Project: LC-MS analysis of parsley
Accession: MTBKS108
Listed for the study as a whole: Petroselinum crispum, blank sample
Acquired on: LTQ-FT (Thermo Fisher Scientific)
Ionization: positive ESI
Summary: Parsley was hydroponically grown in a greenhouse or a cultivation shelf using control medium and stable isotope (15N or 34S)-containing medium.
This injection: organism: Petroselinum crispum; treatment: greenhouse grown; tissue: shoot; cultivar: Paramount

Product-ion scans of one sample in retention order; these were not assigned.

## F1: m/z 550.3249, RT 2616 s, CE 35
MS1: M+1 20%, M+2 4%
497.069; 10000 | 454.971; 604 | 235.076; 600 | 191.028; 599

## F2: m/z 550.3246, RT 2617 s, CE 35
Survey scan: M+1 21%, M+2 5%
497.050; 10000 | 454.992; 629 | 190.918; 495 | 235.016; 480

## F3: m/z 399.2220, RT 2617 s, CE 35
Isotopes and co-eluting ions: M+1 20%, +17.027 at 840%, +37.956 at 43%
353.048; 10000 | 147.046; 6309 | 235.054; 6074 | 190.910; 4541 | 278.959; 3274 | 323.113; 1836 | 352.299; 1547 | 297.105; 1271 | 251.032; 1040 | 295.079; 970 | 264.922; 823 | 207.022; 788 | 176.897; 644 | 209.176; 567 | 133.067; 566

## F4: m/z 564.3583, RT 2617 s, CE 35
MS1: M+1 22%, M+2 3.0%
547.169; 10000 | 473.245; 2097

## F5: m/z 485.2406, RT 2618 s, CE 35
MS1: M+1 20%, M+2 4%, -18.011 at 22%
467.279; 10000 | 441.163; 4382 | 323.043; 3191 | 333.203; 2445 | 335.172; 2106 | 468.410; 2014 | 288.983; 1428 | 425.247; 1161 | 353.212; 1118 | 307.219; 1082 | 191.074; 984 | 368.311; 718 | 398.456; 693 | 403.247; 670 | 445.454; 590 | 399.243; 585 | 359.330; 559 | 439.375; 547

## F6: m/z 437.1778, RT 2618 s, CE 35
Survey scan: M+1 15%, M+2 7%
379.196; 10000

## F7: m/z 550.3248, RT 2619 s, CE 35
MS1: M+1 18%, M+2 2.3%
497.224; 10000 | 496.593; 2007 | 455.108; 775 | 235.013; 651 | 190.999; 582 | 323.024; 489 | 279.025; 400

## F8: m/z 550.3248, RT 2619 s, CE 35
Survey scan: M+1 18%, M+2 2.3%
497.045; 10000 | 498.095; 1371 | 455.004; 535 | 235.001; 400

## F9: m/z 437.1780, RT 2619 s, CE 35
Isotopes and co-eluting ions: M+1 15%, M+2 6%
379.192; 10000

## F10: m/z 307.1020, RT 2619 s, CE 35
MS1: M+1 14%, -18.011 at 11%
290.138; 10000 | 288.997; 8833 | 279.214; 3328 | 292.141; 2986 | 204.969; 2102 | 162.934; 1741 | 262.098; 1494 | 247.098; 1406 | 219.258; 1137 | 263.030; 1123 | 264.063; 820 | 265.071; 786 | 245.277; 729 | 133.041; 707 | 261.001; 607 | 271.219; 518 | 275.171; 506 | 245.998; 491

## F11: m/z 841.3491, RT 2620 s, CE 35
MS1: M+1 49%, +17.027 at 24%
809.228; 10000 | 647.336; 4258 | 679.193; 3359 | 684.269; 3306 | 652.269; 2229 | 626.274; 1938 | 791.341; 1101 | 670.089; 759 | 629.231; 580 | 464.253; 529 | 643.378; 466 | 522.154; 454 | 603.324; 423

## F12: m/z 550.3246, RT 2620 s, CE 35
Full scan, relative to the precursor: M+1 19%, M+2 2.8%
497.087; 10000 | 498.159; 1116 | 455.063; 465 | 234.958; 410

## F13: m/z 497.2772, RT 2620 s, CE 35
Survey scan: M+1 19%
479.338; 10000 | 146.992; 3586 | 453.255; 3254 | 235.086; 2734 | 191.031; 2693 | 278.841; 1310 | 480.396; 1006 | 455.037; 978 | 367.104; 975 | 335.152; 974 | 323.129; 972 | 411.138; 861 | 469.219; 403

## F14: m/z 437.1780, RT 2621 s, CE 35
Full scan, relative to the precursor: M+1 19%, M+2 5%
379.243; 10000

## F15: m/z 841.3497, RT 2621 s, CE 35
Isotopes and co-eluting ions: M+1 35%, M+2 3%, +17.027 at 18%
809.191; 10000 | 647.225; 4543 | 679.238; 3660 | 684.164; 3252 | 652.297; 2482 | 626.267; 2010 | 791.229; 900 | 670.051; 780 | 522.186; 530 | 464.256; 456 | 629.263; 453 | 603.175; 426 | 490.258; 410

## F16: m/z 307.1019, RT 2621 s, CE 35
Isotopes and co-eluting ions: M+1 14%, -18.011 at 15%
290.132; 10000 | 288.989; 5864 | 292.228; 3308 | 279.221; 3157 | 247.081; 1912 | 263.008; 1350 | 275.067; 1238 | 127.032; 1195 | 204.989; 1183 | 242.999; 920 | 270.906; 831 | 260.921; 820 | 265.216; 764 | 262.092; 671 | 280.048; 669 | 264.199; 638 | 298.025; 628 | 222.983; 572

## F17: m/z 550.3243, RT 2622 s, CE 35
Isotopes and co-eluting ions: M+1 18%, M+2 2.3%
497.061; 10000 | 498.045; 609 | 454.992; 574 | 234.986; 410

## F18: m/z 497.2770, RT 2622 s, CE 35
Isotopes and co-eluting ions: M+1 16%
479.195; 10000 | 190.968; 8809 | 146.980; 6562 | 235.066; 4614 | 455.021; 3533 | 453.347; 2903 | 278.874; 2522 | 461.211; 1137 | 437.173; 1110 | 322.836; 871 | 480.182; 840 | 365.244; 735 | 452.651; 580 | 321.107; 563 | 233.108; 551

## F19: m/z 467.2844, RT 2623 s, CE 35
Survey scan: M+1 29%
305.013; 10000 | 449.332; 8818 | 147.047; 2842 | 269.253; 2217 | 190.909; 1708 | 425.087; 1370 | 234.934; 1356 | 287.013; 1334 | 431.300; 1295 | 439.063; 1095 | 204.920; 1075 | 249.014; 1068 | 421.790; 1044 | 337.055; 1027 | 292.738; 879 | 203.061; 779 | 327.069; 760 | 365.712; 760

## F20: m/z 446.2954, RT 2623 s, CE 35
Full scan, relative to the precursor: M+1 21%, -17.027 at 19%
429.242; 10000

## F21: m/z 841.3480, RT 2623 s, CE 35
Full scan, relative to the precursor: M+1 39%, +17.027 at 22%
809.222; 10000 | 647.264; 4209 | 679.126; 3508 | 684.192; 3447 | 652.232; 2622 | 626.182; 1801 | 791.220; 906 | 670.111; 859 | 522.299; 576 | 629.141; 539 | 643.179; 408 | 603.221; 403

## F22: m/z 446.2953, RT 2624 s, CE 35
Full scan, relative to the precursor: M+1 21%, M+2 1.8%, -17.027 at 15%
429.169; 10000

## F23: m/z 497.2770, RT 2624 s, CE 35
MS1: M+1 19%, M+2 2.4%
190.989; 10000 | 146.967; 9600 | 479.207; 7412 | 235.003; 4595 | 453.223; 3037 | 455.166; 2737 | 278.895; 2489 | 322.997; 2451 | 189.025; 958 | 461.200; 734 | 321.204; 717 | 277.180; 650 | 487.897; 579 | 454.528; 553 | 314.228; 479 | 450.494; 451

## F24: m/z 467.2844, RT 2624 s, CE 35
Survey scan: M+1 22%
305.188; 10000 | 449.267; 8901 | 191.040; 2214 | 146.926; 2191 | 269.156; 1370 | 287.070; 1122 | 423.328; 1075 | 420.764; 989 | 235.065; 908 | 439.046; 883 | 292.947; 833 | 203.146; 738 | 383.357; 668 | 409.480; 551 | 450.317; 551 | 393.156; 519 | 176.966; 473 | 337.084; 447

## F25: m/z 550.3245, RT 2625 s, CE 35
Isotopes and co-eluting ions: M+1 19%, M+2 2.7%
498.005; 10000 | 499.084; 5000 | 456.085; 456

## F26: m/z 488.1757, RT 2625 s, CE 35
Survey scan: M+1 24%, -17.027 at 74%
471.412; 10000 | 327.388; 5312 | 308.067; 4517 | 307.107; 3496 | 445.238; 1703 | 309.211; 1379 | 472.146; 1356 | 369.272; 1309 | 162.840; 1270 | 290.005; 1186 | 461.324; 1036 | 437.964; 986 | 470.407; 933 | 289.105; 915 | 454.176; 908 | 453.434; 811 | 272.024; 703 | 335.258; 641

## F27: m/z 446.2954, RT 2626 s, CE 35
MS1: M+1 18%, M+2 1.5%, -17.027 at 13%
429.155; 10000

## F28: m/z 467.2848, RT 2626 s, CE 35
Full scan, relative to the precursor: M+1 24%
305.043; 10000 | 269.202; 2262 | 287.099; 1993 | 449.207; 1765

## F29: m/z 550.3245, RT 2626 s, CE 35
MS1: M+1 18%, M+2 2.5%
498.181; 10000 | 499.130; 8159 | 497.433; 1799 | 456.124; 558 | 457.041; 432

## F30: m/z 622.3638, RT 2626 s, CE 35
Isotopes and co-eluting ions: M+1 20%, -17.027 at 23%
605.165; 10000 | 587.302; 936

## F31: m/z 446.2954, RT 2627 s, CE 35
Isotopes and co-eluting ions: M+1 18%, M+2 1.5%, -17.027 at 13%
430.212; 10000 | 429.425; 3420

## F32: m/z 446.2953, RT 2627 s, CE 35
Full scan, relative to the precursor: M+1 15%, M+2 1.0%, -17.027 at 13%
430.148; 10000

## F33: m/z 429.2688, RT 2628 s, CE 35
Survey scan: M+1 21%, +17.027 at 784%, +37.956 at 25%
146.941; 10000 | 385.101; 8179 | 177.084; 7397 | 133.006; 6270 | 341.210; 6133 | 265.028; 5288 | 309.058; 3606 | 411.268; 3362 | 221.109; 2961 | 370.282; 1174 | 255.073; 1144 | 288.289; 1075 | 286.851; 999 | 267.091; 891 | 179.115; 839 | 234.976; 748 | 368.260; 723 | 263.109; 650

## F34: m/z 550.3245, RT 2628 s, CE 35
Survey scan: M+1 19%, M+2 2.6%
499.141; 10000 | 498.518; 4746 | 457.085; 738 | 497.139; 504 | 237.039; 421

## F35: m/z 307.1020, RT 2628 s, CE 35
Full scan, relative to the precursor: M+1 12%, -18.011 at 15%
290.083; 10000 | 288.975; 4282 | 204.952; 1948 | 271.218; 1368 | 292.153; 1162 | 279.058; 1099 | 187.076; 1091 | 265.099; 759 | 247.126; 530 | 263.253; 511

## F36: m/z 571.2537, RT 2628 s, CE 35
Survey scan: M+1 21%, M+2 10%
553.263; 10000 | 552.250; 413

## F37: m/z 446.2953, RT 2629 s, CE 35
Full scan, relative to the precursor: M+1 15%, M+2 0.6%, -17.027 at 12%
430.188; 10000

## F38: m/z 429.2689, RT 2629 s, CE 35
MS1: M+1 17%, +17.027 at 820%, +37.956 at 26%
147.024; 10000 | 177.041; 6943 | 341.182; 6118 | 133.028; 5762 | 385.188; 4377 | 265.014; 3657 | 221.108; 2408 | 234.939; 1904 | 322.751; 1749 | 191.006; 1622 | 253.191; 1476 | 309.265; 1416 | 297.219; 1323 | 411.159; 920 | 209.104; 807 | 353.101; 581 | 278.849; 539

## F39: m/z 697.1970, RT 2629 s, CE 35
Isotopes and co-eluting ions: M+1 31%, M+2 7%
565.021; 10000 | 271.025; 8022 | 433.074; 3691 | 403.129; 1559

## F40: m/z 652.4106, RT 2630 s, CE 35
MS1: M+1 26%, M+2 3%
635.180; 10000

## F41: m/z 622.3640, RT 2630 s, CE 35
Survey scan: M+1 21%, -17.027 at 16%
605.164; 10000 | 587.292; 787

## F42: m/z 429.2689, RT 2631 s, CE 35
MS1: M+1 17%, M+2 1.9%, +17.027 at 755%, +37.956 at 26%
147.020; 10000 | 176.974; 6973 | 133.027; 6533 | 341.177; 6265 | 385.122; 6123 | 190.781; 3015 | 265.165; 2964 | 309.171; 2847 | 221.166; 2437 | 297.084; 1678 | 411.145; 1483 | 253.224; 1440 | 323.022; 1099 | 234.850; 961 | 353.128; 818 | 278.951; 797 | 209.197; 593 | 410.372; 550

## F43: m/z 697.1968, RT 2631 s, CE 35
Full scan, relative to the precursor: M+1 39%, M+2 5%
565.006; 10000 | 271.083; 8237 | 433.101; 3621 | 403.065; 1615

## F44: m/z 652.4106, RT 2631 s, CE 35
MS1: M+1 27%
635.186; 10000

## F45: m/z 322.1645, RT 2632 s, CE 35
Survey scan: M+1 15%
188.070; 10000 | 304.222; 2761 | 172.005; 2637 | 135.054; 2239 | 127.980; 2170 | 147.066; 2085 | 190.072; 1096 | 286.159; 685 | 260.256; 457 | 110.035; 404 | 248.255; 402

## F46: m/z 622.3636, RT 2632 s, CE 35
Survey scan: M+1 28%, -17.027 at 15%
605.192; 10000 | 587.149; 1089

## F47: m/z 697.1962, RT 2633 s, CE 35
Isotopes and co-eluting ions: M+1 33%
565.032; 10000 | 271.155; 8413 | 433.077; 3699 | 403.053; 1576

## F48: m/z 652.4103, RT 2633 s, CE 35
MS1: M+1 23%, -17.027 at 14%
635.235; 10000

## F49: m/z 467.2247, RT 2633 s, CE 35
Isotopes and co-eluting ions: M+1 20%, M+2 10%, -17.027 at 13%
305.311; 10000 | 449.259; 8247 | 287.264; 5723 | 269.157; 3369 | 233.238; 1871 | 409.057; 1488 | 413.337; 1289 | 453.452; 1223 | 346.298; 894 | 288.140; 654 | 203.070; 609 | 261.328; 558 | 201.182; 533 | 332.838; 533 | 325.085; 533 | 277.090; 504 | 284.980; 485 | 179.003; 484

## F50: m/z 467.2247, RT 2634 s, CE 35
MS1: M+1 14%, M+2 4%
449.320; 10000 | 304.667; 6992 | 448.463; 4312 | 305.359; 3618 | 287.299; 1698 | 325.293; 1283 | 409.336; 1205 | 424.394; 1048 | 432.349; 1028 | 377.185; 1017 | 393.204; 994 | 401.114; 994 | 411.271; 921 | 285.021; 889 | 405.318; 765 | 336.977; 668 | 425.101; 589 | 431.358; 585

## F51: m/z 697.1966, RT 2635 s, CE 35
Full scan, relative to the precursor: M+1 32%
565.029; 10000 | 271.090; 9043 | 433.100; 3062 | 403.120; 1980 | 566.067; 1899 | 272.190; 631 | 434.139; 489

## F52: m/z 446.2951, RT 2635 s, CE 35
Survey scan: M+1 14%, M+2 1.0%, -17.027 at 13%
431.156; 10000

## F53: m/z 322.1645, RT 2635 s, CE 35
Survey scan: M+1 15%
187.956; 10000 | 135.027; 2791 | 147.064; 2465 | 172.009; 2128 | 304.112; 2036 | 127.918; 1588 | 190.121; 1107 | 286.168; 630 | 260.224; 402

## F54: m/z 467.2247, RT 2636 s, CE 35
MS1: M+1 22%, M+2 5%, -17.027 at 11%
449.109; 10000 | 305.250; 2306 | 431.131; 1534 | 421.156; 1320 | 423.256; 1163 | 424.842; 1152 | 275.033; 950 | 383.333; 797 | 452.704; 761 | 449.721; 728 | 457.828; 665 | 251.199; 578 | 287.167; 570 | 319.941; 540 | 386.358; 518 | 420.155; 514 | 409.398; 475 | 134.023; 444

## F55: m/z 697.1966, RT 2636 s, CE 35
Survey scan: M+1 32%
565.068; 10000 | 271.058; 8086 | 433.053; 2881 | 403.127; 2052 | 566.109; 884

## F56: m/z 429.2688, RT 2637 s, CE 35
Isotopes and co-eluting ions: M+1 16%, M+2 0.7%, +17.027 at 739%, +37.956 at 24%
146.954; 10000 | 386.242; 9546 | 133.096; 7974 | 342.256; 7324 | 341.330; 7231 | 177.068; 6958 | 148.029; 4797 | 266.062; 3062 | 412.191; 2961 | 178.120; 2556 | 134.008; 2496 | 222.084; 2450 | 191.974; 2382 | 221.054; 2380 | 309.233; 1866 | 370.246; 1866 | 385.148; 1796 | 324.120; 1774

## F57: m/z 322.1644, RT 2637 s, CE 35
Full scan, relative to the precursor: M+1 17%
187.977; 10000 | 135.077; 2803 | 147.066; 2188 | 304.149; 1268 | 172.009; 1193 | 128.019; 944 | 190.002; 499 | 286.137; 450

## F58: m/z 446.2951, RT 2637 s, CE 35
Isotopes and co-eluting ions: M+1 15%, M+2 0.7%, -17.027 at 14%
431.074; 10000

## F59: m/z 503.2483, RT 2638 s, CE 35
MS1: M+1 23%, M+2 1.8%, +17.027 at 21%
323.092; 10000 | 485.314; 4714 | 341.201; 4353 | 311.174; 3284 | 441.252; 3064 | 371.102; 2578 | 175.037; 1483 | 217.128; 1144 | 486.726; 776 | 459.120; 709 | 187.113; 689 | 291.249; 592 | 401.132; 535 | 457.149; 527 | 151.178; 515 | 366.959; 506 | 415.041; 464 | 422.391; 437

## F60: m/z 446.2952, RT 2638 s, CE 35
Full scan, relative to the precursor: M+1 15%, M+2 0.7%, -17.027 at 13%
431.205; 10000

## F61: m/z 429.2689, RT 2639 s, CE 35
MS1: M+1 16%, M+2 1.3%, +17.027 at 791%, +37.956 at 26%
146.995; 10000 | 133.003; 8423 | 177.104; 7310 | 148.126; 5576 | 386.164; 5254 | 342.287; 4944 | 221.040; 4446 | 134.066; 4326 | 222.116; 3743 | 341.290; 3696 | 310.142; 3367 | 368.215; 3271 | 412.042; 3120 | 178.010; 2747 | 323.905; 2328 | 190.993; 2196 | 265.090; 2020 | 279.991; 2013

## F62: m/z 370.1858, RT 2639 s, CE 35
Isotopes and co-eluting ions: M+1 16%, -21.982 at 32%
352.284; 10000 | 207.991; 5474 | 342.052; 2817 | 328.212; 2445 | 327.118; 2379 | 297.081; 2264 | 193.871; 2211 | 360.744; 2119 | 338.217; 1699 | 280.251; 1599 | 355.266; 1488 | 335.380; 1423 | 299.055; 1270 | 322.783; 1270 | 347.806; 1006 | 192.894; 862 | 324.023; 846 | 149.051; 744

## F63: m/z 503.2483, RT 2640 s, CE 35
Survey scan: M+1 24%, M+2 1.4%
485.221; 10000 | 323.184; 9619 | 441.349; 8110 | 340.920; 5850 | 311.226; 3989 | 370.965; 3474 | 209.063; 2515 | 467.250; 2013 | 191.145; 1816 | 486.268; 1436 | 291.137; 1283 | 459.247; 1166 | 468.053; 1057 | 472.840; 1008 | 255.224; 923 | 471.448; 772 | 324.229; 770 | 173.186; 737

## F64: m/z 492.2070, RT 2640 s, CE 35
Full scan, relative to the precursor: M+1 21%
276.981; 10000 | 181.056; 2703 | 474.213; 2061 | 331.216; 1477 | 307.097; 1351 | 258.737; 1284 | 324.927; 1185 | 329.105; 989 | 205.079; 902 | 294.928; 837 | 313.060; 701 | 430.685; 651 | 208.996; 484 | 243.071; 454 | 289.156; 421

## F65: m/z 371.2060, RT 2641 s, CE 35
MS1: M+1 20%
209.056; 10000 | 353.029; 1726 | 190.910; 1477 | 132.980; 938 | 327.251; 449

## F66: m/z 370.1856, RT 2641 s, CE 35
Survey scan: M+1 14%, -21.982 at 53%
208.165; 10000 | 352.142; 5747 | 190.101; 5405 | 326.019; 3938 | 130.154; 3845 | 303.255; 3364 | 356.110; 3147 | 329.206; 2971 | 298.075; 2810 | 192.148; 2727 | 212.081; 2659 | 324.229; 2334 | 310.309; 2322 | 224.066; 1796 | 281.786; 1688 | 133.019; 1683 | 276.204; 1683 | 343.093; 1581

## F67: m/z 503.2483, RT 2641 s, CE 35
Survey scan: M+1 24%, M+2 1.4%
486.156; 10000 | 324.212; 6689 | 487.109; 3762 | 428.849; 2844 | 323.165; 2642 | 442.155; 2322 | 342.103; 2023 | 325.176; 1533 | 423.427; 1477 | 474.206; 1475 | 372.118; 1415 | 468.185; 1388 | 312.044; 1378 | 472.374; 1311 | 306.100; 1248 | 242.224; 1127 | 179.865; 1021 | 326.288; 927

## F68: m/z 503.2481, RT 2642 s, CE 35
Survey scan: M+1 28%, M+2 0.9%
323.183; 10000 | 485.279; 4229 | 441.240; 2905 | 341.023; 2876 | 311.220; 2458 | 305.134; 1362 | 471.036; 986 | 255.220; 889 | 191.061; 885 | 371.060; 864 | 208.947; 809 | 459.239; 740 | 295.239; 564 | 217.093; 563 | 467.346; 553 | 175.013; 518 | 494.304; 507 | 445.123; 503

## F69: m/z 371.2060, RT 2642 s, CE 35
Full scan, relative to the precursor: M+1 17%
209.085; 10000 | 190.984; 2480 | 353.202; 2352 | 133.064; 1031 | 151.067; 736 | 165.059; 602 | 283.161; 435 | 173.120; 420

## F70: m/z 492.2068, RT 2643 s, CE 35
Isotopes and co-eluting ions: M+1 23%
276.959; 10000 | 181.037; 4585 | 474.312; 2900 | 331.344; 2472 | 306.936; 908 | 258.899; 884 | 313.105; 867 | 295.181; 782 | 329.217; 762 | 204.964; 686 | 377.212; 628 | 217.237; 491 | 289.085; 486 | 473.273; 427 | 483.000; 426 | 247.226; 419 | 327.086; 417

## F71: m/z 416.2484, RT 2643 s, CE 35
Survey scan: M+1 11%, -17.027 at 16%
399.214; 10000 | 398.410; 1804 | 352.900; 1462 | 279.073; 804 | 235.003; 726 | 146.976; 434 | 372.454; 427

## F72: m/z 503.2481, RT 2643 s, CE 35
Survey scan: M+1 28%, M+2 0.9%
324.173; 10000 | 486.189; 9888 | 371.939; 3420 | 325.213; 2798 | 487.195; 2766 | 342.150; 2566 | 323.201; 2520 | 432.194; 2031 | 460.058; 1394 | 173.191; 1322 | 469.233; 1196 | 468.293; 1153 | 481.081; 1151 | 312.122; 1109 | 423.245; 1097 | 341.136; 1020 | 495.124; 922 | 333.160; 904

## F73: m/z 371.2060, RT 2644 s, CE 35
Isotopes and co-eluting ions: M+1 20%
209.099; 10000 | 133.166; 1855 | 191.040; 1836 | 353.145; 1735 | 339.296; 414

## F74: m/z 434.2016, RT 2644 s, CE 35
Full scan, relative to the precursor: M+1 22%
416.111; 10000 | 398.112; 2242 | 368.209; 1930 | 314.128; 629 | 353.199; 610 | 262.237; 600 | 425.764; 545 | 361.188; 421 | 318.194; 419
